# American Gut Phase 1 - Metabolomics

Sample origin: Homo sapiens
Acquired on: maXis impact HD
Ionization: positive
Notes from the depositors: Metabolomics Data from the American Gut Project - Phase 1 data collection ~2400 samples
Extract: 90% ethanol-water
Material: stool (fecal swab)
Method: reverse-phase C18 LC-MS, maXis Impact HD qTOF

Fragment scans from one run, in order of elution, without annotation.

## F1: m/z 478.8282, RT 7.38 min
# ProductMz;Abund
89.0583;9
98.9852;24
99.0806;6
99.1136;6
111.1151;7
124.1187;6
151.1509;11
153.1069;9
157.1194;8
171.1364;8
199.1674;14
239.2309;11
240.2438;8
241.1333;9
255.2310;50
256.2386;10
268.1511;6
283.2623;100
284.2581;12
373.3668;9
436.0226;7
470.3231;10

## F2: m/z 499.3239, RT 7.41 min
# ProductMz;Abund
89.0572;4
102.0643;3
123.1048;2
138.9084;2
143.1074;3
177.1165;3
190.1069;3
209.1116;3
221.1485;3
256.2296;3
283.1840;2
283.2744;3
354.1618;2
437.2075;2
438.3033;2
441.3248;3
461.3166;2
474.2974;2
496.4059;3
497.2347;2
497.3486;4
499.3250;100

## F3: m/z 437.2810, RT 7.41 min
# ProductMz;Abund
98.9823;70
122.1040;7
137.1364;10
177.1153;8
178.1109;6
199.1728;5
239.2308;5
242.2878;4
283.2591;14
289.2363;7
299.2530;4
317.2503;7
319.3072;4
321.1905;6
327.1920;5
375.2941;5
377.2627;18
384.2193;8
420.3508;5
421.3585;5
437.2788;100

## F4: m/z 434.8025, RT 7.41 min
# ProductMz;Abund
83.0915;17
85.1023;13
95.0842;14
98.9847;100
101.0967;12
116.9921;15
117.0605;13
133.0840;28
135.0841;12
138.9882;13
172.9938;19
199.1676;23
211.2017;12
236.2533;12
239.2357;26
242.2270;14
255.2292;17
267.1660;14
283.2555;35
355.2875;13
375.2206;18
433.2989;16

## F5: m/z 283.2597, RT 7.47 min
# ProductMz;Abund
93.0155;8
149.1330;5
239.2421;6
243.0016;4
283.2635;100

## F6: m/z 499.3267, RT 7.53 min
# ProductMz;Abund
89.0570;77
91.0550;44
101.0941;37
114.0631;100
157.0827;32
177.0182;37
227.0883;42
232.0900;32
248.0427;35
321.2836;29
324.8063;37
346.0584;29
350.1008;35
387.2848;35
442.3436;35
450.7376;27
454.4073;29
457.0821;29
457.2703;56
457.3389;47
459.0060;50
496.2978;35

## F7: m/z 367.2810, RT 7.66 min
# ProductMz;Abund
137.0565;5
216.1189;7
237.0030;4
264.1153;5
269.1822;6
270.9566;4
281.0481;3
322.2285;4
339.0039;5
350.2562;4
367.2843;100

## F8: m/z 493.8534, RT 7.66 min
# ProductMz;Abund
89.0603;100
98.9862;27
168.1071;58
175.1052;27
175.1331;29
177.1116;29
219.1709;40
221.0818;33
232.1396;58
253.0639;24
263.1481;23
273.1011;38
278.2153;30
283.2602;29
305.2570;31
315.2044;35
353.0132;28
354.2819;27
411.3170;27
421.2400;26
467.8420;23
485.3363;47

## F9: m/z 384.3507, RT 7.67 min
# ProductMz;Abund
84.0893;3
85.1026;3
95.0488;3
97.1015;4
100.0729;7
109.0970;4
135.0497;3
135.1157;5
145.1018;3
149.1300;3
167.0543;4
170.1496;3
177.1629;3
264.2752;4
296.2992;4
296.9279;4
321.3147;9
322.3220;4
338.2978;5
338.3409;100
339.3488;23
382.4387;4

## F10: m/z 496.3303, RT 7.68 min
# ProductMz;Abund
98.9875;9
133.0993;6
145.0900;7
190.1391;6
193.0401;8
213.1521;7
276.1694;7
283.2570;10
284.2645;10
377.2170;16
395.1958;7
435.3139;7
437.4438;8
457.3324;7
473.2272;8
485.3544;18
487.9394;7
493.5360;7
493.8593;9
494.3163;7
494.5686;18
496.3299;100

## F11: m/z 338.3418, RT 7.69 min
# ProductMz;Abund
95.0820;9
97.1015;7
100.0743;17
122.1021;9
135.1141;10
157.0635;6
165.1649;8
171.0823;8
172.0851;7
184.0789;7
191.1846;11
199.1548;6
212.2011;10
237.2175;8
238.0686;7
241.2322;7
277.1407;7
303.3014;7
321.3188;8
322.3082;9
336.2755;7
338.3446;100

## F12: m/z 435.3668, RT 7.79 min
# ProductMz;Abund
98.9833;100
116.9957;14
149.0650;6
156.1410;3
195.9948;10
209.0842;6
213.0090;4
215.0146;8
227.1991;3
267.1711;5
297.0900;3
332.8231;3
391.3417;5
410.2547;3
421.1507;4
433.3712;7

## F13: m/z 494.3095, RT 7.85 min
# ProductMz;Abund
89.0593;17
155.1010;29
205.1193;14
205.1525;15
219.1149;13
227.1956;22
230.9778;17
250.9641;16
268.2263;16
269.7982;20
273.0220;19
297.2724;16
299.2838;30
311.2953;27
312.2966;29
317.3185;24
362.2302;14
417.8946;15
430.2825;14
435.3534;14
459.3740;13
494.3130;100

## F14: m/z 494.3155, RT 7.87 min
# ProductMz;Abund
83.0862;6
89.0622;9
96.0901;6
98.9826;5
124.0744;6
133.0860;13
163.1469;4
171.1387;6
173.0178;5
175.0983;5
177.1116;7
200.1478;5
221.1426;4
267.0575;5
279.2884;4
297.2540;5
297.2798;15
311.2941;100
312.3088;14
441.2698;7
474.2400;5
494.3106;9

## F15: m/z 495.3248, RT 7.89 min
# ProductMz;Abund
85.1002;1
86.1045;2
89.0601;14
90.0617;3
102.0669;4
133.0833;13
134.0849;3
138.1301;2
155.1003;3
159.0507;2
177.1118;7
221.1283;3
265.1672;2
267.2707;3
311.2960;63
312.2954;12
317.9547;2
425.2818;3
426.2871;2
493.3470;2
493.5573;2
495.3239;100

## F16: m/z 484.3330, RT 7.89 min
# ProductMz;Abund
89.0611;13
97.0983;4
119.0861;5
133.0843;5
137.1307;10
151.1499;4
177.1105;10
214.1545;7
267.2709;4
268.2686;7
303.3093;5
308.0059;6
311.2949;100
312.3011;13
333.1787;6
361.1232;6
457.1885;5
469.3072;6
481.3176;6
481.3763;7
482.2468;6
482.7245;4

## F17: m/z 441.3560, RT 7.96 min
# ProductMz;Abund
83.0844;5
97.1031;5
98.0981;4
99.0953;4
103.0401;4
109.0978;5
111.1195;5
141.0461;4
145.0842;5
150.0525;4
150.1350;5
162.9024;4
165.0858;4
223.0006;7
239.1698;4
311.2995;19
312.2702;5
312.2995;13
313.3084;6
438.4926;6
439.2310;6
441.3524;100

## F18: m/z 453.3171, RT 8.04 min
# ProductMz;Abund
98.9828;3
155.1442;3
174.1253;5
175.1707;5
184.1806;4
215.1629;4
257.0691;5
263.1011;5
283.2531;3
284.8159;3
313.2978;4
346.2740;4
387.7398;7
408.2143;4
437.2806;3
451.3354;3
453.3209;100

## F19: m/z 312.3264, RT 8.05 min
# ProductMz;Abund
88.0744;9
121.9943;2
134.0877;1
136.1384;2
152.0613;1
163.0938;2
199.1434;1
209.0586;1
209.1174;1
218.9044;1
270.2764;1
310.1267;1
310.3121;9
312.3274;100

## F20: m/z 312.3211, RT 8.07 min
# ProductMz;Abund
83.0506;32
85.1020;91
88.0778;32
93.0696;53
121.0879;51
139.0751;46
175.9760;44
227.1059;32
308.8596;39
310.3148;100

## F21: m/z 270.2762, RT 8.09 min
# ProductMz;Abund
102.9479;4
227.0672;11
230.1024;5
230.2481;5
251.1139;5
253.2253;6
270.2781;100

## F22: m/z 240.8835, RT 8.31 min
# ProductMz;Abund
85.1029;100

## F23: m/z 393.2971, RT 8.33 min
# ProductMz;Abund
109.1004;4
110.1035;3
113.1344;4
149.0221;65
150.0273;6
155.1083;5
167.0322;22
169.0382;3
183.1748;3
224.0635;3
226.9507;2
235.0567;3
237.1616;3
241.2004;2
267.2823;3
273.1515;3
279.1665;3
283.1172;4
287.2741;4
312.9422;5
391.3365;4
393.2954;100

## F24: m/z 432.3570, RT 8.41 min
# ProductMz;Abund
98.9836;100
111.1134;5
116.9935;6
151.0698;8
152.0819;7
157.1064;4
157.1236;6
164.0845;14
164.9843;5
165.0925;5
167.0635;5
179.1051;4
188.0883;6
189.0837;5
191.1084;12
198.9904;6
208.1079;6
213.0077;5
221.1244;6
267.1744;10
416.1473;7
430.4004;5

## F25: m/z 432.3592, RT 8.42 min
# ProductMz;Abund
98.9832;100
109.1002;7
116.0631;6
116.9970;12
128.0614;5
151.0780;11
152.0789;16
153.0218;6
164.0823;6
167.0666;5
175.0722;6
179.1744;8
191.1055;32
192.1084;8
207.0887;8
217.1879;4
232.9976;4
302.1143;4
325.3075;4
387.2537;7
412.4056;5
432.3549;22

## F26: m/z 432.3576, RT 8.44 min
# ProductMz;Abund
98.9835;100
119.0851;5
125.0601;4
151.0795;8
160.0875;4
164.0626;4
164.0820;6
165.0571;5
167.0718;4
173.1055;6
175.0760;4
191.1054;8
198.9895;4
205.1196;5
207.0994;5
267.0912;5
267.1746;14
311.2931;6
351.3339;6
415.2404;5
430.2246;6
432.3600;34

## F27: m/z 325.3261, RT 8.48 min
# ProductMz;Abund
201.0794;4
218.0742;3
282.2704;4
283.0538;3
284.2943;100
285.0404;4
285.2977;23
286.0865;3
286.3051;3
307.3127;4
323.3353;4
325.3271;3

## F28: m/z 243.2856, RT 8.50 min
# ProductMz;Abund
85.1004;60
149.0849;16
184.0837;16
243.2863;100

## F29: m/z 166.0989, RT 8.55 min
# ProductMz;Abund
83.0568;4
85.0357;6
124.0848;23
125.0886;10
148.0893;7
166.0964;100

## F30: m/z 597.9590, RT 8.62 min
# ProductMz;Abund
101.0948;22
115.1127;100
117.0920;76
131.0713;17
146.0298;18
169.0282;19
173.1562;61
175.1238;18
185.1358;66
207.1284;17
214.1536;64
215.1493;17
231.1956;57
233.1772;35
243.1809;30
249.2008;16
289.2421;19
339.3280;34
371.2502;20
486.3683;17
595.3853;18
596.4222;17

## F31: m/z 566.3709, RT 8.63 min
# ProductMz;Abund
135.0659;6
165.0869;6
200.0143;7
228.2025;11
245.2296;8
263.2336;10
265.2591;5
282.2813;8
283.2588;8
283.2845;6
310.3073;19
323.1312;5
327.3370;12
475.3069;6
523.4202;5
549.4641;6
552.9982;6
563.3716;17
564.3260;8
564.3931;10
564.6312;7
566.3712;100

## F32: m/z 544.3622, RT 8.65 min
# ProductMz;Abund
117.0878;15
136.1044;11
175.1310;26
176.1396;7
186.1262;9
215.1437;13
216.1323;6
223.9339;7
225.1850;7
227.2014;51
233.1719;6
244.1663;7
251.0381;7
255.2355;10
302.7129;9
304.8626;6
313.2935;8
373.7078;7
381.2471;10
496.3210;7
541.6375;8
544.3621;100

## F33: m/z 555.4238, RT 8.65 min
# ProductMz;Abund
117.0918;3
203.1337;4
227.2092;7
238.1567;4
265.1656;3
282.2820;3
300.0588;3
301.1582;3
308.8356;3
311.3102;5
317.0848;2
329.1926;3
372.2269;3
401.3358;3
411.2583;3
494.3738;4
535.5101;4
541.4370;3
552.3799;4
552.7022;6
553.3892;4
555.4274;100

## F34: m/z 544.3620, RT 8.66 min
# ProductMz;Abund
87.0415;7
156.0737;7
190.0623;7
215.1470;7
227.2000;16
228.1996;9
244.1659;21
247.8254;8
289.2962;8
328.2015;7
351.2151;8
365.3341;8
373.1322;7
405.7937;10
421.3915;8
467.3055;9
496.8231;8
525.3588;7
541.2994;7
541.3779;8
542.4465;7
544.3599;100

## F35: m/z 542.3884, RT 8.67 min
# ProductMz;Abund
87.0443;81
99.0795;47
117.0897;62
133.0847;32
142.0279;67
166.1570;38
186.1286;100
215.1419;49
227.1956;92
244.1673;35
255.2324;49
282.2778;47
283.2680;40
284.2917;33
301.3145;39
311.2940;38
438.7920;53
500.1633;35
525.3541;35
539.5234;40
540.4290;36
540.5392;94

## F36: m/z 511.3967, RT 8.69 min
# ProductMz;Abund
98.1032;5
142.0258;15
186.1172;5
200.2022;4
202.9966;5
227.1994;6
256.2641;4
257.2695;12
284.2959;8
369.8198;5
393.3369;6
398.0280;4
429.3172;5
461.1596;5
481.2703;4
493.4948;4
493.5207;5
508.5478;32
509.3512;5
509.3859;5
509.5557;27
511.4009;100

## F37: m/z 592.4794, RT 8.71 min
# ProductMz;Abund
115.1112;17
117.0933;29
128.0701;16
164.9285;16
171.1375;50
175.1303;22
199.1697;100
200.1709;23
227.1999;86
228.2014;21
233.1762;17
244.1654;20
255.2335;58
301.7050;19
310.3145;53
311.2956;17
352.2575;23
402.7599;16
589.3938;26
590.3565;20
590.4672;18
592.4833;72

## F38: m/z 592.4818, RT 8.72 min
# ProductMz;Abund
87.0410;28
89.0598;30
115.1097;34
118.0918;22
171.1375;78
175.1296;29
199.1667;42
204.1539;33
215.1411;28
227.2010;74
255.2319;99
256.2224;20
302.2105;24
309.3292;27
310.3061;100
310.3408;30
311.3125;30
327.3415;20
352.2567;30
366.2907;27
589.3561;27
592.4826;68

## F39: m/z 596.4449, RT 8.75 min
# ProductMz;Abund
86.0603;100
87.0416;47
111.1134;26
115.1156;27
117.0554;40
117.0936;58
160.1181;34
175.1304;70
182.1335;43
191.9108;27
215.1492;38
233.1724;43
264.1784;29
277.2251;29
291.2226;30
292.2251;41
310.3087;56
355.0668;53
371.2204;34
587.4167;27
593.6011;41
594.6119;53

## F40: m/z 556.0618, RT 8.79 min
# ProductMz;Abund
87.0440;8
99.0813;5
115.0770;4
117.0897;19
175.1311;17
177.1377;6
186.1232;29
215.1437;11
233.1738;18
244.1686;10
291.2181;11
295.2012;4
311.3075;5
314.2099;4
321.3172;4
355.1959;8
371.2355;7
535.5245;4
553.4101;100
553.5464;5
554.3130;4
554.4182;32

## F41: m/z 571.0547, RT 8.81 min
# ProductMz;Abund
100.0731;14
117.0905;23
147.0677;14
186.1086;19
215.1678;15
229.1891;10
237.9297;12
241.1873;15
278.2881;20
286.7874;14
389.2572;15
408.1043;12
409.0968;12
444.1143;15
506.4086;12
552.4492;10
568.3997;12
568.5420;10
569.2288;11
569.3289;12
569.4503;16
571.0483;100

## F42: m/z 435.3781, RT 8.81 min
# ProductMz;Abund
81.0703;2
98.9834;100
99.0089;2
100.9837;2
116.9928;10
136.0833;2
149.0290;2
159.1151;2
170.2019;2
176.9863;2
180.0975;2
197.0112;2
210.9764;2
213.0061;5
246.9814;2
249.0041;2
249.0698;2
267.1638;3
391.3338;2
433.2414;2
433.3006;15
433.3649;4

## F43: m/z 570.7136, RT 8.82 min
# ProductMz;Abund
87.0430;8
109.1000;5
115.0710;6
125.0952;9
133.1002;5
153.1153;6
163.1479;7
186.1278;6
205.1555;7
211.1467;7
228.1970;5
258.2536;7
275.2329;5
325.2142;8
327.2018;7
341.0877;8
498.2499;5
501.5426;7
512.8010;6
567.7904;8
568.5634;13
570.7137;100

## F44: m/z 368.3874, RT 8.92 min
# ProductMz;Abund
81.0738;38
110.1005;22
117.0914;23
133.0955;22
149.1302;24
177.1634;26
183.1801;19
198.1846;22
232.1739;17
259.8072;21
349.3254;19
355.0702;20
366.3714;100

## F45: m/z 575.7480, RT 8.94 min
# ProductMz;Abund
81.0306;35
117.0893;100
118.0900;10
157.1224;13
161.1121;12
175.1339;55
186.0973;15
186.1239;55
215.1436;26
233.1741;60
244.1674;22
273.1900;14
291.2141;17
334.2471;17
352.2534;11
389.2567;17
447.3011;14
462.3196;13
559.4818;15
572.4304;15
573.3563;11
573.5019;12

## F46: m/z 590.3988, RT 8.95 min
# ProductMz;Abund
107.9906;9
117.0903;13
171.1385;16
233.1828;10
247.8313;13
255.2310;15
291.2131;10
310.3091;22
327.3287;13
335.2445;10
350.2539;10
366.2723;12
389.2535;14
467.8018;9
493.1893;10
525.7395;9
547.3434;14
587.3990;25
587.5452;26
587.8854;13
588.5374;10
590.3992;100

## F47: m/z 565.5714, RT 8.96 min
# ProductMz;Abund
84.0802;5
115.0800;4
117.0943;14
118.0907;5
146.1082;5
175.1315;15
204.2262;4
227.2026;5
233.1740;18
281.2896;7
282.2797;75
283.2811;19
283.9560;5
284.2807;9
299.3035;6
309.3201;10
310.2729;5
310.3113;100
311.3155;19
327.3380;8
562.3598;4
565.5711;89

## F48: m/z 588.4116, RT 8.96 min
# ProductMz;Abund
117.0842;90
131.0682;58
152.0121;61
175.1360;65
211.1495;63
244.1669;50
266.2843;50
270.9747;54
273.1844;46
325.2183;61
331.2123;50
334.2399;63
352.2563;48
353.2521;79
366.2648;100
415.2384;48
457.3707;61
533.4532;48
545.3632;52
582.7465;48
585.1996;58
585.4064;48

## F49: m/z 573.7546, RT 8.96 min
# ProductMz;Abund
81.0325;25
107.0876;10
115.0754;10
117.0907;100
175.1331;64
186.1238;24
215.1474;10
221.1863;10
233.1709;12
258.1137;10
270.7037;9
275.2010;10
291.2085;10
313.1993;24
334.1667;12
389.2555;11
418.2918;10
527.3646;10
543.3784;11
553.4097;10
571.0485;26
571.4205;13

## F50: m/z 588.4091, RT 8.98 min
# ProductMz;Abund
87.0440;28
117.0898;100
124.0024;26
133.0637;27
175.1317;26
185.0787;36
204.1205;33
209.9668;28
255.2319;31
334.2439;32
365.2464;28
488.6868;27
516.2992;26
531.2411;36
531.6967;28
532.0332;26
574.3383;27
584.0602;33
585.4150;26
585.5740;41
586.0493;43
586.4653;30

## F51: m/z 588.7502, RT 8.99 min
# ProductMz;Abund
81.0337;40
117.0901;100
146.1100;18
153.0753;18
175.1347;30
185.1069;27
186.1004;18
215.1513;30
233.1700;51
273.1660;24
273.1905;19
310.3151;36
356.6538;23
367.2931;18
380.2505;25
419.3138;20
458.3272;26
487.3344;27
525.8627;25
579.3060;18
585.4575;20
587.2358;28

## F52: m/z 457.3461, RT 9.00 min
# ProductMz;Abund
95.0863;55
131.0696;45
135.0701;64
136.0872;52
187.0343;50
189.0343;69
244.1027;76
275.1637;40
275.2117;55
279.1190;48
303.8059;69
308.8369;57
322.0932;50
323.2546;38
344.7506;79
437.3865;52
445.2694;50
454.3375;79
454.4503;67
455.2935;43
455.3329;100

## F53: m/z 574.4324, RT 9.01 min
# ProductMz;Abund
81.0311;22
115.0703;10
117.0903;100
175.1295;49
186.1248;44
215.1433;9
221.1551;11
223.1399;9
229.2286;12
233.1750;23
235.1684;12
262.1948;9
273.1799;15
279.1984;10
284.2668;10
291.2148;10
302.2097;10
313.2004;11
372.2396;10
383.7798;10
485.3849;9
572.4567;10

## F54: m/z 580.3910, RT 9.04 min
# ProductMz;Abund
117.0900;23
186.1229;18
201.1228;14
215.1482;12
227.2040;17
255.2298;14
273.1814;14
280.2623;9
282.2782;18
283.2645;13
296.2696;13
309.3251;16
310.3117;14
339.3006;10
341.3151;9
389.2522;11
577.3690;23
577.4188;9
577.9220;12
578.3682;14
578.4426;15
580.3872;100

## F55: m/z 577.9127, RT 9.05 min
# ProductMz;Abund
81.0290;14
89.0616;11
117.0900;100
175.1334;29
186.1237;48
195.8072;11
215.1444;14
227.1976;18
234.1756;13
256.2309;14
282.2784;23
310.3153;17
311.2997;9
325.2979;18
372.2456;11
393.3340;9
412.0646;9
418.3017;10
432.5147;9
505.3312;12
575.4095;35
576.3710;12

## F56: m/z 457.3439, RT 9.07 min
# ProductMz;Abund
131.0417;6
187.0432;7
188.0413;7
190.8974;6
192.0730;9
195.1253;7
220.1491;8
232.0652;8
244.8490;5
275.1131;9
295.1839;5
308.8422;5
397.1945;9
411.2724;7
414.8267;5
438.3679;7
454.3406;6
455.1567;6
455.3450;11
457.3422;100

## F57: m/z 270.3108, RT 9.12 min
# ProductMz;Abund
138.0971;100
148.0888;59
149.0602;79
160.0685;71
185.0810;79
229.1461;74
230.1379;100

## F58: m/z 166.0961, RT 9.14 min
# ProductMz;Abund
83.0590;6
84.0424;6
121.0750;3
123.0640;3
124.0864;61
125.0670;6
125.1069;3
148.0874;8
166.0979;100

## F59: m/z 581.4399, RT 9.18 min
# ProductMz;Abund
87.0436;3
98.9846;2
152.0708;2
184.8941;2
200.1211;2
266.2910;2
286.8484;2
297.2847;2
316.7009;2
354.2887;2
367.3203;2
435.3629;4
467.9314;2
488.1476;2
490.1127;2
510.9525;2
561.4751;2
563.5756;3
578.4093;2
579.2477;5
579.5434;3
581.4409;100

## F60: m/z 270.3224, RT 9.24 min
# ProductMz;Abund
101.0697;100
137.0939;54
156.0138;63
187.0943;55
215.9976;55
230.1394;32
239.1541;63
268.2595;38
